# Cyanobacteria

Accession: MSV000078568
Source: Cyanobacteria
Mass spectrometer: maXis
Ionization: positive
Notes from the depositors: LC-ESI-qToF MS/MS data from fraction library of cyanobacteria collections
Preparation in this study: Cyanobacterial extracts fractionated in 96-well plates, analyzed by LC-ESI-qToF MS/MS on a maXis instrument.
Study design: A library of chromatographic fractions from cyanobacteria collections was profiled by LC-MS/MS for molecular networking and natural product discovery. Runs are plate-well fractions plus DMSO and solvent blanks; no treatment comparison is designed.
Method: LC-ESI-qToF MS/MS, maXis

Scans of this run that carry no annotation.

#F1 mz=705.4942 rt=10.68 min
(138.031; 9) (150.068; 9) (163.149; 10) (200.951; 9) (211.075; 9) (226.951; 19) (233.081; 9) (249.068; 9) (263.164; 10) (313.269; 13) (322.138; 9) (335.251; 12) (407.270; 13) (430.914; 16) (436.344; 10) (462.334; 11) (463.302; 21) (505.343; 38) (506.357; 20) (516.336; 12) (517.347; 21) (518.351; 11) (541.342; 10) (543.372; 19) (547.366; 11) (576.393; 13) (615.381; 12) (616.392; 11) (617.405; 10) (619.422; 9) (641.424; 10) (659.449; 11) (670.472; 15) (671.472; 15) (703.470; 60) (705.488; 100)

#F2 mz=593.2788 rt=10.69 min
(162.905; 8) (195.042; 7) (203.045; 7) (226.978; 7) (234.116; 8) (242.150; 9) (243.055; 7) (252.871; 12) (327.238; 9) (339.132; 8) (340.352; 7) (344.800; 8) (390.728; 7) (405.332; 7) (420.248; 7) (423.171; 7) (432.222; 7) (435.257; 7) (445.224; 7) (449.275; 9) (450.273; 7) (461.295; 7) (491.231; 8) (493.254; 9) (494.576; 11) (503.243; 54) (504.251; 19) (505.237; 18) (525.374; 7) (548.114; 7) (549.285; 29) (565.275; 9) (589.373; 7) (589.968; 8) (591.407; 9) (593.275; 100)

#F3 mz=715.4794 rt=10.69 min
(90.977; 5) (179.006; 6) (207.099; 4) (226.942; 6) (230.047; 4) (235.129; 5) (284.123; 5) (308.892; 4) (323.107; 4) (363.219; 6) (378.232; 6) (409.147; 5) (413.341; 4) (430.909; 4) (442.868; 6) (447.903; 4) (449.518; 6) (475.397; 5) (529.358; 8) (543.401; 13) (544.398; 11) (545.368; 4) (580.492; 4) (615.303; 6) (616.306; 4) (627.420; 4) (627.455; 4) (629.439; 35) (630.438; 19) (635.447; 4) (640.832; 4) (662.669; 4) (672.264; 4) (675.317; 4) (713.491; 6) (715.476; 100)

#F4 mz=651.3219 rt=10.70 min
(137.130; 5) (191.107; 5) (226.961; 4) (282.274; 5) (312.246; 6) (319.145; 5) (378.913; 5) (408.229; 5) (435.221; 5) (436.224; 5) (463.209; 9) (466.349; 4) (477.230; 9) (481.238; 5) (483.332; 11) (487.240; 5) (503.233; 4) (549.289; 5) (550.271; 6) (563.261; 9) (564.267; 11) (578.288; 44) (579.294; 29) (580.290; 10) (585.289; 7) (607.024; 4) (607.313; 4) (623.280; 8) (633.303; 4) (635.292; 4) (647.452; 6) (647.567; 5) (648.447; 7) (649.223; 6) (649.435; 7) (651.317; 100)

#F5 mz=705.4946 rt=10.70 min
(60.010; 10) (194.093; 10) (226.954; 19) (227.957; 11) (234.189; 11) (248.171; 11) (273.160; 12) (296.905; 16) (319.163; 11) (321.126; 10) (362.930; 25) (364.354; 11) (381.335; 11) (398.000; 11) (407.276; 14) (430.911; 26) (451.315; 13) (465.316; 13) (504.345; 15) (505.346; 62) (506.353; 48) (517.346; 16) (519.362; 12) (543.363; 25) (545.409; 17) (559.371; 13) (608.393; 10) (616.379; 11) (617.392; 17) (659.439; 11) (669.468; 12) (686.661; 12) (687.483; 12) (702.488; 16) (703.479; 64) (705.487; 100)

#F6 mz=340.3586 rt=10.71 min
(137.135; 5) (142.125; 4) (193.002; 4) (301.214; 4) (321.328; 3) (338.341; 11) (340.357; 100)

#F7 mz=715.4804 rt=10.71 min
(226.949; 14) (233.124; 14) (239.084; 9) (263.126; 9) (275.131; 9) (277.138; 9) (283.318; 9) (295.141; 9) (317.281; 10) (352.220; 10) (376.350; 10) (377.308; 9) (431.287; 9) (442.878; 10) (494.590; 9) (495.568; 9) (529.349; 16) (531.390; 12) (543.405; 11) (545.968; 9) (552.340; 9) (553.987; 10) (585.380; 10) (595.332; 12) (615.297; 9) (616.219; 9) (616.306; 11) (629.430; 34) (630.439; 15) (631.446; 12) (647.555; 9) (677.284; 9) (711.475; 13) (712.669; 12) (713.471; 19) (715.477; 100)

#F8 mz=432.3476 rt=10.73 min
(136.042; 6) (146.113; 4) (158.962; 3) (165.087; 6) (174.140; 5) (175.111; 5) (184.890; 9) (217.946; 5) (226.953; 37) (228.953; 6) (243.913; 4) (312.299; 4) (320.861; 7) (335.331; 5) (362.933; 4) (413.350; 4) (430.346; 4) (432.344; 100)

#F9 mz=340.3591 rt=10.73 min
(61.989; 5) (100.078; 6) (128.103; 5) (135.053; 5) (159.107; 6) (190.909; 6) (205.203; 4) (212.204; 4) (226.220; 5) (239.248; 4) (254.256; 5) (280.229; 4) (292.218; 6) (300.165; 4) (301.080; 4) (303.304; 7) (321.312; 4) (322.312; 5) (338.209; 5) (338.342; 13) (340.357; 100)

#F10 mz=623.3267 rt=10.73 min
(200.952; 6) (212.097; 6) (272.736; 7) (306.895; 6) (313.284; 6) (407.219; 10) (407.318; 6) (420.227; 6) (422.254; 6) (449.246; 8) (459.232; 6) (466.244; 6) (468.527; 6) (476.222; 15) (477.227; 8) (479.337; 6) (483.347; 6) (485.361; 9) (503.234; 10) (504.236; 6) (521.295; 6) (531.240; 6) (549.291; 10) (550.295; 20) (551.264; 6) (551.299; 7) (574.306; 10) (577.281; 36) (578.284; 20) (579.298; 7) (595.332; 12) (620.444; 11) (620.537; 7) (621.303; 12) (621.402; 7) (623.321; 100)

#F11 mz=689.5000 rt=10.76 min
(221.077; 10) (247.096; 10) (272.197; 10) (313.277; 10) (336.235; 9) (376.225; 10) (407.263; 20) (430.915; 12) (436.215; 11) (461.346; 9) (483.210; 9) (484.233; 11) (499.439; 11) (503.324; 11) (504.330; 10) (505.351; 16) (506.353; 11) (507.359; 10) (527.203; 18) (528.208; 12) (542.225; 22) (543.224; 12) (560.263; 15) (573.311; 17) (609.254; 10) (611.257; 10) (641.287; 12) (642.279; 11) (643.277; 12) (654.421; 10) (663.048; 10) (673.507; 10) (686.443; 13) (687.312; 100) (687.477; 60) (689.494; 53)

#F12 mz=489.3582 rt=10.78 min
(177.144; 4) (215.087; 4) (216.916; 3) (217.079; 5) (237.116; 5) (288.197; 5) (375.223; 4) (377.344; 4) (406.808; 6) (415.306; 5) (447.259; 4) (475.327; 4) (486.368; 4) (486.506; 5) (487.316; 3) (487.372; 10) (487.420; 5) (487.775; 5) (489.354; 100)

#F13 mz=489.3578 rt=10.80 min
(119.099; 3) (151.082; 2) (152.069; 2) (158.966; 4) (187.152; 2) (191.070; 6) (195.061; 3) (196.073; 2) (206.000; 2) (216.920; 4) (226.954; 3) (235.168; 2) (270.313; 2) (297.107; 2) (326.249; 2) (329.172; 2) (368.328; 2) (422.312; 2) (423.335; 2) (445.346; 2) (451.804; 2) (453.782; 2) (454.788; 2) (458.437; 2) (459.306; 2) (460.433; 2) (464.319; 3) (473.350; 2) (481.580; 2) (486.285; 2) (486.375; 5) (486.501; 2) (487.312; 4) (487.367; 10) (487.415; 6) (489.356; 100)

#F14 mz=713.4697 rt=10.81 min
(137.117; 40) (141.062; 49) (158.027; 52) (158.961; 46) (226.952; 69) (233.134; 52) (237.119; 40) (273.144; 42) (275.163; 41) (279.237; 43) (301.235; 40) (319.145; 41) (349.201; 50) (371.256; 44) (399.273; 50) (430.921; 67) (435.321; 42) (456.344; 44) (475.328; 53) (486.387; 42) (515.884; 50) (517.345; 44) (520.587; 45) (541.382; 82) (542.396; 57) (543.435; 40) (599.453; 42) (615.410; 50) (627.425; 87) (627.516; 42) (628.432; 99) (629.434; 62) (675.479; 41) (697.506; 41) (709.448; 43) (711.539; 100)

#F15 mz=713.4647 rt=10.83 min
(137.121; 7) (138.025; 7) (142.083; 6) (144.104; 6) (158.960; 8) (199.091; 8) (214.154; 7) (239.079; 6) (263.207; 9) (275.161; 7) (279.150; 7) (321.293; 8) (355.211; 6) (362.926; 7) (404.256; 7) (501.355; 8) (515.314; 8) (517.332; 7) (541.384; 18) (542.393; 12) (558.857; 8) (621.806; 8) (627.422; 41) (628.433; 28) (629.409; 11) (642.442; 7) (648.814; 7) (667.278; 7) (669.431; 8) (674.751; 6) (675.475; 6) (709.477; 9) (710.470; 6) (711.497; 14) (711.582; 7) (713.460; 100)

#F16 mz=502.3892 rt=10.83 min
(96.085; 6) (122.056; 6) (184.900; 10) (221.115; 13) (226.951; 5) (226.982; 7) (252.880; 7) (301.805; 7) (320.860; 6) (321.861; 7) (357.319; 7) (359.278; 6) (362.935; 5) (370.324; 6) (386.352; 6) (386.855; 5) (388.862; 4) (457.368; 7) (458.369; 5) (459.366; 7) (465.328; 6) (469.174; 7) (499.369; 17) (499.405; 14) (499.472; 6) (500.374; 4) (500.527; 6) (502.389; 100)

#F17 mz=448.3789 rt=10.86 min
(106.075; 8) (133.101; 8) (151.070; 6) (160.113; 8) (174.096; 7) (178.987; 9) (203.139; 7) (203.968; 7) (211.153; 7) (217.045; 8) (217.124; 7) (226.950; 15) (242.918; 6) (243.944; 8) (244.918; 8) (248.134; 6) (259.030; 7) (261.219; 7) (333.254; 10) (334.225; 9) (337.855; 7) (381.313; 8) (396.280; 7) (399.436; 7) (401.399; 8) (403.352; 7) (406.247; 9) (413.350; 8) (427.358; 6) (445.355; 7) (446.296; 7) (446.359; 7) (446.789; 7) (448.377; 100)

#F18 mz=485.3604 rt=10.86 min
(96.083; 11) (124.072; 7) (126.082; 7) (126.127; 8) (135.046; 8) (172.114; 8) (187.927; 8) (188.150; 8) (198.113; 13) (198.971; 6) (200.118; 8) (226.979; 6) (251.162; 6) (255.282; 7) (269.211; 10) (347.025; 6) (386.265; 7) (402.756; 8) (415.323; 6) (441.292; 7) (448.342; 6) (452.494; 8) (452.825; 6) (465.345; 6) (469.396; 5) (471.335; 8) (482.367; 6) (482.409; 5) (482.553; 11) (482.795; 7) (483.343; 20) (483.377; 10) (483.390; 16) (483.557; 9) (485.361; 100)

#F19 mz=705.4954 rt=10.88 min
(144.987; 6) (149.095; 7) (150.811; 9) (177.166; 7) (226.952; 10) (294.944; 8) (345.237; 7) (362.931; 12) (376.288; 7) (407.274; 9) (430.914; 16) (431.911; 8) (454.172; 7) (464.302; 9) (475.345; 9) (494.562; 8) (503.344; 9) (503.359; 10) (504.340; 12) (517.349; 9) (519.361; 9) (561.316; 8) (573.215; 7) (589.333; 16) (601.287; 7) (604.448; 7) (635.458; 6) (671.475; 11) (685.459; 9) (687.484; 13) (701.441; 7) (701.481; 6) (702.522; 9) (703.308; 7) (703.473; 32) (705.493; 100)

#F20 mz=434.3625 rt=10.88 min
(146.072; 5) (163.959; 5) (167.003; 5) (179.109; 9) (184.890; 8) (214.242; 4) (241.216; 5) (301.172; 4) (302.213; 5) (320.861; 10) (320.908; 5) (364.290; 5) (369.277; 5) (390.330; 5) (390.367; 5) (391.335; 5) (393.325; 5) (409.265; 4) (427.025; 6) (431.205; 4) (432.349; 13) (432.412; 4) (434.361; 100)

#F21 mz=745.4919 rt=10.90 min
(122.034; 4) (150.069; 4) (167.077; 4) (180.143; 4) (203.107; 6) (235.095; 4) (257.147; 4) (265.135; 4) (275.160; 15) (289.137; 4) (293.175; 4) (305.175; 4) (319.185; 5) (320.858; 6) (331.204; 5) (333.208; 4) (346.173; 4) (347.231; 6) (361.199; 66) (362.203; 26) (363.207; 6) (379.267; 4) (389.252; 4) (431.279; 32) (432.279; 19) (477.252; 5) (527.123; 4) (555.387; 5) (614.427; 4) (641.440; 6) (709.378; 10) (727.473; 8) (730.481; 4) (741.497; 5) (743.453; 11) (745.487; 100)

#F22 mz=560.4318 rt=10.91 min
(177.033; 4) (177.105; 4) (204.101; 6) (223.079; 4) (245.115; 5) (251.111; 4) (252.096; 5) (259.170; 4) (304.161; 4) (376.976; 4) (395.199; 5) (433.201; 9) (433.258; 5) (435.261; 5) (436.268; 4) (447.218; 11) (447.285; 6) (448.283; 4) (461.230; 11) (473.237; 6) (475.245; 4) (493.235; 4) (501.399; 4) (507.271; 7) (508.259; 4) (514.390; 5) (514.853; 4) (517.261; 6) (519.397; 4) (526.813; 5) (535.266; 8) (536.263; 4) (536.301; 5) (557.448; 4) (558.447; 6) (560.429; 100)

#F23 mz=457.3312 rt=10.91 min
(143.000; 10) (146.000; 9) (174.148; 14) (184.889; 17) (185.888; 8) (187.035; 12) (188.040; 9) (243.934; 7) (320.867; 7) (346.788; 9) (357.264; 6) (372.238; 10) (373.321; 8) (377.320; 9) (380.388; 9) (391.307; 10) (393.191; 9) (412.379; 15) (417.333; 9) (418.342; 8) (425.270; 9) (441.413; 8) (442.980; 8) (454.341; 11) (454.422; 8) (455.050; 7) (455.324; 13) (457.327; 100)

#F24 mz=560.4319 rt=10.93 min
(120.937; 1) (181.098; 2) (204.101; 3) (216.927; 1) (223.073; 1) (223.136; 1) (226.957; 2) (237.055; 1) (240.132; 2) (264.131; 2) (271.135; 2) (287.161; 2) (291.267; 2) (304.176; 2) (435.256; 6) (443.056; 2) (447.220; 6) (448.979; 1) (460.352; 2) (461.235; 2) (479.416; 2) (489.269; 1) (493.241; 2) (493.339; 3) (507.269; 2) (514.382; 3) (517.272; 1) (519.171; 2) (535.271; 4) (535.309; 3) (536.278; 4) (545.438; 2) (557.415; 2) (558.307; 2) (558.562; 2) (560.429; 100)

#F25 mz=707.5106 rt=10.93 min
(116.061; 3) (216.920; 4) (226.955; 6) (263.125; 4) (267.099; 3) (292.188; 3) (298.165; 4) (361.241; 4) (397.287; 4) (407.278; 5) (477.358; 6) (495.268; 5) (504.349; 5) (505.348; 9) (506.346; 6) (509.458; 4) (520.361; 4) (531.359; 4) (545.363; 4) (547.442; 4) (548.400; 4) (559.433; 4) (579.430; 4) (637.437; 3) (639.368; 4) (642.305; 3) (664.070; 4) (673.494; 5) (674.510; 6) (687.475; 5) (688.478; 4) (703.531; 4) (704.483; 7) (704.522; 6) (705.487; 36) (707.505; 100)

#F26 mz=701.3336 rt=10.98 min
(158.962; 17) (207.092; 5) (216.926; 7) (218.919; 5) (219.102; 5) (223.055; 5) (226.950; 22) (246.190; 5) (294.939; 12) (314.208; 5) (362.925; 20) (363.337; 6) (398.227; 5) (430.734; 5) (430.911; 33) (431.354; 6) (431.917; 7) (483.207; 6) (498.899; 21) (499.898; 6) (503.338; 7) (509.196; 5) (523.246; 5) (541.218; 6) (556.237; 8) (559.322; 5) (566.895; 8) (655.285; 7) (656.295; 11) (657.300; 10) (658.298; 16) (659.326; 5) (697.517; 7) (698.511; 10) (699.480; 50) (701.332; 100)

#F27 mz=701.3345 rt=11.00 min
(158.965; 26) (184.137; 9) (226.951; 38) (237.251; 12) (320.868; 9) (362.920; 15) (392.221; 8) (405.324; 9) (415.257; 11) (430.914; 32) (464.340; 9) (483.206; 10) (491.404; 12) (494.586; 9) (503.330; 10) (509.197; 8) (520.296; 9) (527.407; 13) (541.224; 14) (556.246; 22) (557.244; 17) (559.278; 12) (566.891; 16) (597.281; 9) (599.269; 16) (599.472; 9) (611.274; 9) (633.302; 11) (656.296; 18) (657.300; 13) (658.304; 13) (661.564; 11) (681.518; 10) (698.473; 15) (699.494; 42) (701.330; 100)

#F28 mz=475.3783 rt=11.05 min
(106.040; 3) (119.044; 3) (139.116; 3) (153.057; 3) (164.080; 8) (174.119; 4) (181.087; 5) (189.120; 3) (193.084; 13) (194.090; 3) (195.098; 3) (198.111; 5) (206.113; 3) (227.110; 3) (233.186; 5) (234.122; 3) (270.981; 3) (316.275; 4) (317.282; 27) (318.284; 9) (319.285; 3) (335.342; 3) (370.392; 3) (376.352; 3) (396.247; 3) (421.089; 4) (431.352; 4) (434.397; 3) (457.364; 15) (458.370; 13) (458.811; 4) (472.108; 8) (473.103; 11) (473.354; 4) (473.397; 3) (475.377; 100)

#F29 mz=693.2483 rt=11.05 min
(252.886; 6) (288.275; 7) (444.871; 6) (484.242; 6) (503.239; 27) (504.238; 8) (517.258; 7) (547.257; 6) (549.276; 11) (550.290; 9) (559.273; 8) (574.421; 6) (576.261; 9) (593.273; 25) (594.281; 17) (597.240; 7) (598.249; 11) (613.280; 10) (614.274; 7) (621.305; 8) (625.241; 10) (633.218; 24) (634.215; 6) (635.221; 9) (649.293; 8) (661.210; 10) (663.261; 7) (675.226; 11) (676.239; 8) (678.233; 11) (690.490; 9) (690.539; 9) (690.773; 7) (691.459; 11) (691.514; 21) (693.243; 100)

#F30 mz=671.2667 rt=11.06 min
(133.089; 7) (287.123; 8) (303.210; 8) (343.152; 8) (362.942; 8) (493.267; 10) (495.183; 11) (507.196; 10) (510.194; 7) (519.187; 7) (520.184; 11) (537.211; 9) (565.193; 9) (565.240; 8) (585.234; 7) (586.257; 8) (593.229; 66) (594.234; 19) (595.226; 20) (596.223; 9) (605.809; 7) (621.105; 7) (621.232; 20) (622.229; 10) (623.231; 9) (624.213; 7) (628.467; 7) (653.254; 44) (654.253; 10) (655.251; 23) (667.407; 7) (668.454; 9) (668.507; 7) (669.334; 7) (669.460; 18) (671.262; 100)

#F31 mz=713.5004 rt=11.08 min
(145.099; 1) (215.162; 1) (226.951; 1) (296.136; 1) (378.375; 1) (380.239; 1) (387.065; 1) (390.230; 1) (438.179; 1) (458.230; 1) (511.889; 1) (541.421; 3) (542.423; 2) (543.357; 1) (547.196; 1) (605.386; 1) (625.392; 1) (627.458; 19) (628.460; 6) (629.462; 3) (630.454; 1) (709.512; 1) (709.688; 1) (710.488; 1) (711.316; 1) (711.426; 1) (713.495; 100)

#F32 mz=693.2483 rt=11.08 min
(146.132; 9) (155.063; 14) (204.115; 10) (217.106; 12) (225.075; 9) (226.945; 14) (256.297; 10) (264.062; 10) (419.179; 9) (423.883; 9) (429.193; 10) (439.518; 10) (446.324; 9) (529.244; 10) (547.250; 11) (549.286; 11) (552.217; 10) (559.071; 10) (576.257; 14) (578.408; 9) (593.294; 17) (594.271; 12) (600.280; 11) (607.227; 9) (621.228; 13) (627.245; 14) (635.283; 14) (646.304; 11) (649.293; 9) (675.233; 15) (689.476; 10) (689.512; 15) (689.628; 11) (691.452; 37) (691.503; 24) (693.239; 100)

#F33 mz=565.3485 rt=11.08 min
(58.899; 9) (105.074; 12) (149.094; 9) (158.963; 22) (163.151; 11) (226.954; 31) (227.066; 19) (256.172; 9) (262.251; 9) (283.248; 10) (362.924; 22) (363.929; 12) (430.908; 11) (435.249; 10) (447.217; 15) (448.260; 15) (479.338; 9) (480.347; 11) (481.345; 10) (485.358; 12) (492.551; 9) (497.356; 62) (498.360; 34) (499.381; 10) (507.267; 9) (517.250; 10) (519.342; 9) (533.327; 9) (534.273; 10) (535.294; 14) (536.302; 17) (562.398; 9) (563.300; 100) (563.388; 12) (563.420; 13) (565.352; 17)

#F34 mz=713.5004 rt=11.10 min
(155.068; 1) (541.420; 2) (542.419; 1) (587.379; 1) (627.458; 13) (628.458; 5) (629.465; 1) (630.475; 1) (710.514; 1) (713.496; 100)

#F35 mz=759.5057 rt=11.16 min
(143.086; 8) (147.111; 10) (189.093; 11) (193.077; 10) (213.086; 8) (226.953; 10) (264.118; 8) (277.143; 16) (277.181; 8) (282.137; 8) (289.140; 8) (294.144; 8) (301.176; 10) (301.203; 8) (319.159; 9) (346.213; 8) (359.253; 11) (361.200; 16) (362.202; 7) (385.220; 8) (445.292; 75) (446.299; 18) (446.335; 19) (476.352; 8) (488.852; 8) (495.568; 9) (504.277; 8) (691.080; 8) (691.510; 11) (710.585; 8) (715.272; 9) (725.513; 10) (742.482; 10) (742.554; 11) (757.494; 13) (759.503; 100)

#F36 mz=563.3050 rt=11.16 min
(146.108; 8) (158.964; 26) (183.042; 8) (188.153; 9) (217.071; 12) (226.952; 28) (227.960; 8) (271.151; 10) (294.934; 17) (295.049; 8) (324.246; 10) (362.929; 21) (366.290; 9) (379.177; 8) (420.222; 9) (430.911; 15) (430.948; 10) (434.236; 22) (435.252; 10) (447.207; 9) (489.262; 10) (497.355; 13) (498.349; 8) (498.361; 10) (506.290; 9) (520.168; 8) (524.430; 10) (533.356; 10) (535.282; 15) (536.269; 14) (559.861; 12) (560.384; 22) (560.427; 37) (561.392; 22) (561.454; 11) (563.303; 100)

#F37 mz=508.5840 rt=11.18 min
(181.055; 2) (184.894; 2) (208.941; 2) (226.948; 2) (227.083; 2) (252.877; 3) (254.275; 2) (256.260; 3) (256.299; 2) (270.321; 2) (271.308; 2) (306.899; 2) (315.204; 2) (318.665; 2) (325.326; 3) (343.752; 2) (371.291; 2) (405.060; 2) (413.269; 2) (430.395; 2) (444.288; 2) (464.503; 2) (465.529; 2) (469.324; 8) (470.324; 1) (471.120; 2) (490.522; 2) (493.559; 3) (494.422; 2) (505.377; 1) (506.425; 2) (506.569; 2) (508.581; 100)

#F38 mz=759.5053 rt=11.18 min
(133.977; 7) (158.967; 7) (208.130; 9) (249.108; 8) (272.142; 8) (275.159; 10) (277.143; 18) (291.159; 10) (304.150; 7) (315.239; 7) (320.865; 9) (349.197; 9) (359.268; 7) (361.198; 70) (363.220; 10) (383.281; 7) (389.239; 7) (404.287; 11) (422.328; 10) (433.298; 8) (445.292; 56) (446.254; 8) (446.299; 24) (454.859; 9) (488.923; 7) (522.596; 7) (569.414; 7) (587.437; 8) (603.299; 7) (612.372; 7) (612.460; 10) (648.428; 8) (669.440; 8) (756.478; 8) (757.514; 8) (759.504; 100)

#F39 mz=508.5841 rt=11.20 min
(97.102; 1) (143.038; 2) (155.034; 1) (171.128; 1) (178.132; 1) (226.954; 3) (228.165; 1) (270.317; 2) (271.314; 1) (306.895; 2) (352.796; 1) (357.150; 1) (371.177; 1) (392.821; 1) (422.157; 1) (430.384; 1) (431.942; 1) (463.269; 1) (464.379; 1) (467.352; 1) (469.325; 3) (470.327; 1) (478.278; 1) (485.694; 1) (485.988; 1) (489.276; 1) (502.840; 1) (505.504; 1) (505.821; 1) (506.408; 1) (506.566; 2) (508.582; 100)

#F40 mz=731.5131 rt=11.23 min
(158.966; 7) (159.969; 6) (168.893; 5) (226.952; 15) (231.129; 5) (301.176; 6) (320.850; 7) (341.235; 5) (343.131; 5) (350.228; 5) (362.931; 5) (388.854; 5) (393.222; 5) (414.770; 6) (423.343; 5) (430.910; 5) (431.907; 5) (494.565; 9) (495.570; 5) (505.346; 6) (506.393; 5) (531.355; 5) (543.265; 7) (585.433; 6) (593.818; 5) (597.290; 5) (630.955; 6) (661.463; 100) (661.592; 6) (662.466; 38) (662.562; 5) (663.470; 10) (686.440; 7) (687.485; 7) (727.750; 9) (729.471; 6)
